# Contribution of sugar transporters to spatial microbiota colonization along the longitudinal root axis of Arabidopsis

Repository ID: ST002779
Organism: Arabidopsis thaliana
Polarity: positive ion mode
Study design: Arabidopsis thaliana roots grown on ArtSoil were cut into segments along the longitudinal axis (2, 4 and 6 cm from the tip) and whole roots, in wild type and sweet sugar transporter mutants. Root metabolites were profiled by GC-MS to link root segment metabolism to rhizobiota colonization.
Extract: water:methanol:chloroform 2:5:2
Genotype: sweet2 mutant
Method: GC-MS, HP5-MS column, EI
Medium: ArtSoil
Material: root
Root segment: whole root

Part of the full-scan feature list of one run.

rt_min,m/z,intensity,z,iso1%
15.34,306.1,3.4e3,-,-
15.34,233.0,3.1e3,1,17
15.34,232.0,2.1e3,-,-
15.34,119.0,2.1e3,-,-
15.34,118.0,2.0e3,-,-
15.34,229.0,3.0e3,-,-
15.34,265.1,2.2e3,-,-
15.34,230.1,2.1e3,-,-
15.34,215.0,1.8e3,-,-
15.38,247.1,2.2e3,-,-
15.39,291.1,4.8e3,-,-
15.39,201.1,2.7e3,-,-
15.39,159.0,2.0e3,-,-
15.43,193.0,2.1e3,-,-
15.44,348.2,3.7e3,1,31
15.44,423.2,2.5e3,1,36
15.44,235.1,1.8e3,-,-
15.44,237.1,6.8e3,1,22
15.44,175.1,3.7e3,-,-
15.44,333.1,3.5e3,1,37
15.44,203.1,2.6e3,-,-
15.44,277.1,2.1e3,-,-
15.44,382.1,2.1e3,1,39
15.44,279.1,1.8e3,1,30
15.44,161.0,2.1e3,-,-
15.44,263.1,2.0e3,-,-
15.46,211.0,8.0e3,1,17
15.46,243.0,6.3e3,1,20
15.46,340.0,4.6e3,1,26
15.48,447.2,2.2e3,-,-
15.49,332.1,4.7e3,-,-
15.49,190.0,3.6e3,-,-
15.50,411.1,3.4e3,1,33
15.50,135.0,2.8e3,-,-
15.50,327.1,1.9e3,-,-
15.50,480.1,2.0e3,1,36
15.50,145.0,4.6e3,-,-
15.51,174.0,2.4e3,-,-
15.51,230.1,2.7e3,-,-
15.52,116.0,6.5e3,-,-
